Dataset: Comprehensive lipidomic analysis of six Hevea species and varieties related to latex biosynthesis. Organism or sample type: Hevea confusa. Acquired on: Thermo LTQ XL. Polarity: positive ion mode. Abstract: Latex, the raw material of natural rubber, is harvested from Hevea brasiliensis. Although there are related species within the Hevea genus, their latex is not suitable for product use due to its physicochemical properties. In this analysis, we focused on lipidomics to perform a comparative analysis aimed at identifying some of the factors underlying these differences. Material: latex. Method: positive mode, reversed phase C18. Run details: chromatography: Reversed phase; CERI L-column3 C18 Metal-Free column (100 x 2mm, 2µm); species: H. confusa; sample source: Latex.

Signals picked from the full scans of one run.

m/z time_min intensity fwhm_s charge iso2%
718.6 24.68 2.5e5 16 1 10
690.6 24.68 2.0e5 16 1 13
413.3 24.68 6.1e4 12 1 -
1255.0 24.68 5.9e4 20 1 -
1247.8 24.68 5.1e4 20 1 -
674.6 24.68 4.6e4 16 - -
695.5 24.68 4.5e4 16 1 -
711.5 24.68 2.7e4 16 - -
613.6 24.68 2.6e4 16 - -
481.4 24.68 1.8e4 16 - -
912.8 24.68 1.1e4 20 1 -
1289.8 24.68 9.6e3 16 1 -
467.4 24.68 9.3e3 28 - -
1060.8 24.75 2.0e4 24 1 -
1065.8 24.75 1.3e4 16 - -
1089.9 24.75 1.1e4 16 - -
1252.9 24.81 1.8e4 24 - -
1008.8 24.88 1.6e4 16 - -
882.7 24.88 1.6e4 12 - -
1036.8 24.88 1.5e4 16 - -
1128.3 25.02 1.1e5 16 1 -
886.8 25.02 1.1e5 16 1 27
914.8 25.02 6.1e4 20 1 -
732.6 25.02 6.0e4 16 - -
809.7 25.02 3.3e4 16 1 20
704.6 25.02 3.0e4 16 1 -
427.3 25.02 3.0e4 16 1 -
1052.8 25.02 1.6e4 20 1 -
1106.9 25.08 9.8e3 25 - -
1207.9 25.15 7.1e4 16 1 29
1202.9 25.15 6.6e4 16 1 -
1078.8 25.15 3.8e4 20 1 27
1083.8 25.15 1.8e4 33 1 -
678.6 25.22 1.7e4 20 - -
683.6 25.22 9.5e3 69 - -
1228.9 25.29 3.1e5 20 1 -
1233.9 25.29 2.8e5 20 1 28
1257.0 25.29 6.1e4 16 1 28
1249.9 25.29 4.7e4 20 1 -
1036.8 25.29 1.6e4 24 - -
963.7 25.36 2.0e5 16 1 21
1008.8 25.36 1.3e5 16 1 23
980.8 25.36 6.4e4 16 1 24
985.7 25.36 3.6e4 16 1 -
916.8 25.36 3.4e4 20 1 19
1090.9 25.36 2.1e4 33 - -
663.5 25.42 4.0e5 16 1 -
687.5 25.42 1.6e5 20 1 -
397.4 25.42 1.1e5 20 - -
713.5 25.42 9.6e4 12 - -
1001.7 25.42 9.2e4 16 - -
667.6 25.42 7.9e4 20 1 -
389.3 25.42 6.5e4 20 - -
671.5 25.42 6.0e4 16 1 -
791.2 25.42 6.0e4 125 1 -
1010.5 25.42 5.8e4 16 1 -
708.5 25.42 5.7e4 16 1 -
886.8 25.42 5.6e4 20 1 -
1129.3 25.42 5.0e4 12 - -
888.8 25.42 4.8e4 16 - -
429.3 25.42 4.2e4 20 - -
1258.6 25.42 4.1e4 16 1 -
413.3 25.42 3.7e4 16 - -
497.2 25.42 3.4e4 16 1 -
519.2 25.42 3.4e4 20 - -
893.7 25.42 3.1e4 16 1 22
205.2 25.42 3.0e4 20 - -
1259.9 25.42 2.8e4 20 1 28
457.4 25.42 2.8e4 16 - -
1255.0 25.42 2.7e4 24 1 -
762.3 25.42 2.6e4 16 1 -
745.3 25.42 2.6e4 20 - -
909.7 25.42 2.6e4 24 - -
1247.9 25.42 2.5e4 41 - -
697.2 25.42 2.3e4 24 1 -
371.1 25.42 2.1e4 20 - -
331.2 25.42 1.8e4 20 - -
205.1 25.42 1.8e4 24 - -
349.2 25.42 1.7e4 20 - -
503.2 25.42 1.6e4 24 - -
219.1 25.42 1.5e4 16 - -
597.3 25.42 1.4e4 20 - -
411.3 25.42 1.3e4 12 - -
249.1 25.42 1.3e4 16 - -
263.2 25.42 1.2e4 37 - -
700.6 25.42 1.2e4 28 - -
813.2 25.42 1.1e4 49 - -
790.4 25.42 1.1e4 20 - -
789.2 25.42 9.4e3 49 - -
720.6 25.49 2.0e5 16 1 -
694.6 25.49 1.9e5 20 1 13
692.6 25.49 1.7e5 16 1 -
675.6 25.49 9.1e4 16 1 -
415.3 25.49 5.7e4 16 - -
1062.9 25.49 4.6e4 20 1 -
697.6 25.49 3.6e4 16 1 -
455.4 25.49 2.8e4 16 - -
443.4 25.49 2.8e4 16 - -
1067.8 25.49 2.2e4 20 1 -
469.4 25.49 2.1e4 16 - -
483.4 25.49 1.9e4 16 - -
593.5 25.49 1.2e4 16 - -
525.4 25.49 9.4e3 24 - -
1202.3 25.56 1.5e5 16 1 -
977.7 25.56 8.0e4 16 1 26
1022.8 25.56 2.9e4 16 1 23
1208.3 25.56 1.9e4 12 - -
1091.9 25.56 1.4e4 20 1 -
1317.4 25.56 9.9e3 16 1 -
954.8 25.63 1.1e4 16 - -
1194.4 25.63 9.8e3 12 - -
935.7 25.76 5.2e4 16 1 -
734.6 25.76 4.2e4 16 1 -
680.6 25.76 3.8e4 16 - -
403.3 25.76 3.7e4 20 - -
706.6 25.76 3.2e4 20 1 -
981.8 25.76 2.6e4 16 - -
991.8 25.76 1.9e4 12 1 -
1080.9 25.76 1.4e4 20 1 -
838.7 25.76 9.2e3 28 - -
1231.0 25.90 1.5e5 16 1 -
1235.9 25.90 1.3e5 16 1 -
1251.9 25.90 2.9e4 16 1 -
1039.9 25.96 1.7e4 16 - -
949.7 25.96 1.5e4 12 1 -
1043.8 25.96 1.4e4 16 1 -
1277.4 26.03 1.6e5 12 1 -
1276.4 26.03 1.2e5 16 - -
1064.9 26.03 7.4e4 16 1 -
708.6 26.03 5.4e4 40 - -
1092.9 26.03 5.2e4 16 1 -
1069.8 26.03 4.2e4 16 1 29
1257.0 26.03 4.2e4 20 1 -
1261.9 26.03 3.4e4 20 1 -
766.6 26.03 3.2e4 16 - -
663.6 26.03 2.8e4 33 1 -
894.8 26.03 2.1e4 20 1 -
1085.8 26.03 2.0e4 16 1 -
758.7 26.03 1.6e4 16 - -
922.8 26.03 1.3e4 16 - -
700.6 26.03 1.3e4 24 - -
680.6 26.10 5.6e4 20 1 10
866.8 26.10 1.6e4 41 - -
1267.4 26.10 1.5e4 24 - -
894.8 26.10 1.4e4 28 - -
683.6 26.17 2.0e5 12 - -
954.8 26.17 6.8e4 12 1 -
982.8 26.17 4.3e4 36 1 28
907.7 26.17 3.4e4 16 1 -
952.8 26.17 3.3e4 16 1 -
877.8 26.17 1.3e4 12 - -
694.6 26.24 5.5e5 12 - -
925.8 26.24 1.1e4 24 - -
722.6 26.30 8.1e5 20 1 14
684.6 26.30 6.8e5 20 1 3
413.3 26.30 5.9e5 20 1 4
700.6 26.30 5.7e5 20 1 7
728.7 26.30 5.3e5 24 1 8
695.6 26.30 5.2e5 20 1 4
677.6 26.30 4.3e5 20 1 14
417.3 26.30 2.6e5 20 1 -
705.6 26.30 2.2e5 20 1 -
457.4 26.30 1.5e5 20 - -
699.6 26.30 1.4e5 20 1 14
471.4 26.30 1.1e5 20 1 -
485.4 26.30 9.8e4 16 1 6
715.5 26.30 8.7e4 20 1 -
203.1 26.30 7.2e4 20 - -
721.6 26.30 7.1e4 20 1 -
265.3 26.30 5.8e4 16 - -
431.3 26.30 5.8e4 20 1 -
708.6 26.30 5.8e4 28 - -
595.5 26.30 5.3e4 12 1 12
205.2 26.30 4.7e4 20 1 -
714.6 26.30 3.3e4 24 1 -
621.5 26.30 3.0e4 16 - -
750.6 26.30 2.6e4 24 - -
411.3 26.30 1.9e4 12 - -
581.5 26.30 1.8e4 24 - -
432.3 26.30 1.7e4 20 - -
393.3 26.30 1.6e4 12 - -
205.1 26.30 1.5e4 20 - -
257.2 26.30 1.5e4 16 - -
607.5 26.30 1.4e4 28 - -
911.7 26.30 1.3e4 16 - -
593.5 26.30 1.2e4 16 - -
756.7 26.30 1.1e4 28 - -
683.5 26.30 1.0e4 16 - -
937.7 26.37 5.3e4 16 1 -
219.1 26.37 2.2e4 20 - -
541.5 26.37 2.0e4 20 - -
1351.4 26.50 1.4e5 16 1 -
1350.4 26.50 9.7e4 16 - -
1341.4 26.50 1.9e4 16 1 -
870.8 26.50 1.8e4 20 - -
901.7 26.50 1.8e4 16 - -
896.8 26.57 1.2e5 16 1 -
924.8 26.57 8.1e4 16 - -
1066.9 26.57 7.4e4 16 1 -
1094.9 26.57 4.4e4 16 1 -
1071.8 26.57 4.2e4 16 1 -
1263.9 26.57 2.7e4 20 - -
1259.0 26.57 2.4e4 16 1 -
599.5 26.57 2.0e4 16 - -
1087.8 26.57 1.6e4 16 - -
838.7 26.57 1.4e4 16 1 -
567.5 26.57 1.4e4 36 - -
736.7 26.64 3.0e5 16 1 16
708.6 26.64 2.9e5 16 1 14
431.4 26.64 2.1e5 16 1 -
691.6 26.64 1.3e5 16 1 14
713.6 26.64 2.7e4 16 - -
883.7 26.64 1.8e4 24 1 -
499.4 26.64 1.7e4 24 - -
1092.9 26.64 9.7e3 28 - -
909.8 26.70 6.4e4 16 1 -
954.8 26.70 4.3e4 16 1 -
683.6 26.77 2.9e5 28 - -
1425.4 26.84 1.3e5 16 - -
1427.4 26.84 1.2e5 16 1 -
1424.4 26.84 9.4e4 16 - -
895.8 26.84 1.4e4 16 - -
794.7 26.84 1.1e4 24 1 -
1416.4 26.91 2.1e4 16 - -
1414.4 26.91 1.6e4 16 - -
846.8 26.91 1.5e4 32 1 -
977.8 26.91 1.3e4 16 - -
820.7 26.91 1.2e4 28 - -
931.8 26.91 1.2e4 40 - -
948.8 26.91 1.1e4 20 1 -
940.8 26.97 1.8e4 16 - -
877.7 26.97 1.6e4 12 1 -
1291.4 26.97 1.0e4 16 1 -
985.8 26.97 9.7e3 16 - -
722.6 27.04 4.2e5 16 1 14
750.7 27.04 2.9e5 16 1 18
898.8 27.04 2.6e5 16 1 -
926.8 27.04 1.5e5 16 1 -
872.8 27.04 1.5e5 20 1 -
705.6 27.04 1.3e5 16 1 16
445.4 27.04 6.8e4 16 - -
485.4 27.04 3.9e4 20 - -
727.6 27.04 3.3e4 12 - -
513.4 27.04 3.0e4 12 - -
499.4 27.04 3.0e4 16 1 -
601.5 27.04 2.8e4 16 - -
599.5 27.04 2.5e4 16 1 -
1096.9 27.04 2.4e4 28 1 -
903.7 27.04 2.4e4 12 - -
1073.9 27.04 1.9e4 16 - -
293.3 27.04 1.5e4 12 - -
881.8 27.04 1.2e4 20 - -
920.8 27.04 1.1e4 36 - -
623.5 27.04 1.1e4 24 - -
782.7 27.04 1.0e4 32 1 -
1129.9 27.04 9.6e3 133 - -
1022.9 27.11 3.2e4 16 1 -
1068.9 27.11 3.0e4 16 - -
808.7 27.11 1.2e4 20 - -
1498.4 27.17 7.9e4 12 1 -
1503.4 27.17 5.5e4 16 1 -
1489.5 27.17 2.5e4 12 1 -
1488.5 27.17 1.7e4 12 - -
203.1 27.17 1.0e4 97 - -
911.8 27.24 5.7e4 16 1 18
866.7 27.24 5.0e4 16 1 -
956.8 27.24 3.4e4 24 1 -
894.8 27.24 2.5e4 20 - -
497.2 27.24 1.1e4 36 - -
1367.4 27.24 1.1e4 24 - -
764.7 27.31 3.0e4 16 1 -
796.7 27.31 2.7e4 24 1 -
459.4 27.31 1.9e4 20 1 -
1091.0 27.37 2.8e4 20 1 -
822.8 27.37 2.0e4 28 1 -
950.8 27.37 2.0e4 16 - -
874.8 27.44 1.7e5 16 1 26
1573.4 27.44 9.0e4 16 1 -
903.8 27.44 5.8e4 24 - -
1572.4 27.44 5.6e4 16 - -
848.8 27.44 5.2e4 20 1 -
601.5 27.44 3.8e4 20 1 -
1578.4 27.44 2.6e4 16 - -
575.5 27.44 2.5e4 16 - -
1565.5 27.44 2.4e4 12 - -
1563.5 27.44 2.3e4 20 - -
1487.1 27.44 2.2e4 20 1 -
1567.5 27.44 1.0e4 24 - -
900.8 27.51 3.8e5 16 1 -
928.8 27.51 2.1e5 16 1 20
397.4 27.51 3.2e4 16 1 -
905.8 27.51 3.1e4 12 - -
921.7 27.51 2.3e4 16 - -
1439.4 27.51 1.7e4 16 1 -
836.8 27.51 1.2e4 20 1 -
1438.4 27.51 1.2e4 16 - -
810.8 27.58 3.0e4 24 1 -
537.5 27.58 1.0e4 36 - -
913.8 27.64 2.7e4 12 1 -
958.8 27.64 1.9e4 20 1 -
862.8 27.64 9.7e3 40 - -
1489.1 27.71 5.0e4 20 1 -
1161.0 27.71 2.8e4 20 1 -
1513.5 27.71 1.8e4 16 1 -
1463.1 27.71 1.7e4 28 1 -
1495.1 27.71 1.5e4 20 - -
762.3 27.71 9.3e3 56 - -
894.8 27.78 8.5e4 16 1 24
824.8 27.78 5.0e4 20 1 -
922.8 27.78 4.6e4 24 1 -
551.5 27.78 2.2e4 32 1 -
978.9 27.78 1.9e4 24 - -
876.8 27.85 1.7e5 16 1 -
850.8 27.85 6.3e4 20 1 -
603.5 27.85 4.3e4 20 1 -
577.5 27.85 2.4e4 16 1 -
1587.5 27.85 2.1e4 12 1 -
685.6 27.85 1.5e4 28 - -
902.8 27.91 3.3e5 20 1 -
930.8 27.91 1.4e5 20 1 -
1159.0 27.91 4.0e4 16 - -
907.8 27.91 1.9e4 28 1 -
916.8 27.91 1.4e4 20 1 -
928.2 27.91 1.0e4 218 - -
1491.2 27.98 5.0e4 20 1 -
838.8 27.98 1.8e4 44 1 -
1496.1 27.98 1.6e4 20 1 -
1465.1 27.98 1.6e4 16 1 -
957.9 27.98 9.5e3 20 - -
864.8 27.98 9.4e3 48 1 -
1161.0 28.04 5.9e4 16 1 -
1189.1 28.04 2.4e4 16 1 -
1163.0 28.04 1.8e4 24 1 -
1079.3 28.04 1.6e4 254 - -
1519.2 28.04 1.1e4 24 1 -
791.2 28.11 3.7e4 242 - -
878.8 28.18 1.0e5 20 1 -
852.8 28.18 3.7e4 20 1 -
1006.9 28.18 3.0e4 24 - -
923.8 28.18 2.4e4 44 - -
685.6 28.18 1.3e4 89 - -
808.2 28.18 1.2e4 405 - -
1035.9 28.18 1.1e4 32 - -
904.8 28.25 1.7e5 16 1 -
932.9 28.25 8.0e4 16 1 18
1493.2 28.25 4.4e4 28 1 -
605.5 28.25 2.1e4 24 - -
958.9 28.25 1.6e4 20 - -
497.2 28.25 1.6e4 61 - -
579.5 28.25 1.4e4 28 - -
1498.1 28.25 1.4e4 28 - -
1467.2 28.25 1.2e4 36 1 -
1521.2 28.25 1.2e4 36 1 -
1227.1 28.31 7.2e4 20 1 -
975.3 28.38 1.1e4 182 - -
1229.1 28.45 1.6e5 20 1 -
1257.1 28.45 5.0e4 16 1 -
950.8 28.52 7.5e4 20 1 -
1232.0 28.52 1.6e4 16 1 -
906.8 28.59 6.6e4 16 1 -
934.9 28.59 3.9e4 12 1 -
883.3 28.59 3.0e4 307 - -
880.8 28.59 2.8e4 20 1 -
960.9 28.59 1.0e4 41 1 -
223.1 28.65 9.6e3 141 - -
1295.1 28.72 1.1e5 12 1 -
1323.2 28.72 3.1e4 12 1 -
497.2 28.72 1.6e4 152 - -
1080.3 28.72 1.3e4 238 1 -
1032.9 28.72 1.2e4 12 - -
1003.3 28.79 3.5e4 149 1 -
807.2 28.79 2.3e4 372 - -
884.3 28.79 1.9e4 255 - -
595.2 28.79 1.5e4 214 1 -
762.3 28.79 1.3e4 170 - -
1298.2 28.86 2.0e5 16 1 14
1325.2 28.86 6.7e4 16 1 -
978.9 28.86 4.7e4 16 1 20
908.9 28.86 1.5e4 45 1 -
1397.9 28.86 1.4e4 16 - -
1272.9 28.92 1.4e4 12 - -
1372.4 28.92 1.2e4 20 - -
1335.9 28.92 1.0e4 24 - -
1310.4 28.99 1.8e4 12 1 -
1371.9 28.99 1.8e4 20 - -
1310.9 28.99 1.7e4 16 - -
1508.0 28.99 1.0e4 24 - -
1099.0 28.99 9.4e3 24 1 -
1409.4 29.06 1.9e4 16 - -
1508.4 29.06 1.5e4 16 - -
1346.9 29.06 1.4e4 24 - -
1363.2 29.13 7.2e4 16 1 -
1101.0 29.13 3.8e4 12 - -
1483.9 29.13 2.5e4 16 - -
1032.9 29.13 2.2e4 16 1 -
1391.2 29.13 2.1e4 16 1 -
1445.9 29.13 2.1e4 16 - -
1384.9 29.13 1.8e4 16 - -
1384.4 29.13 1.7e4 28 1 -
1484.4 29.13 1.7e4 20 - -
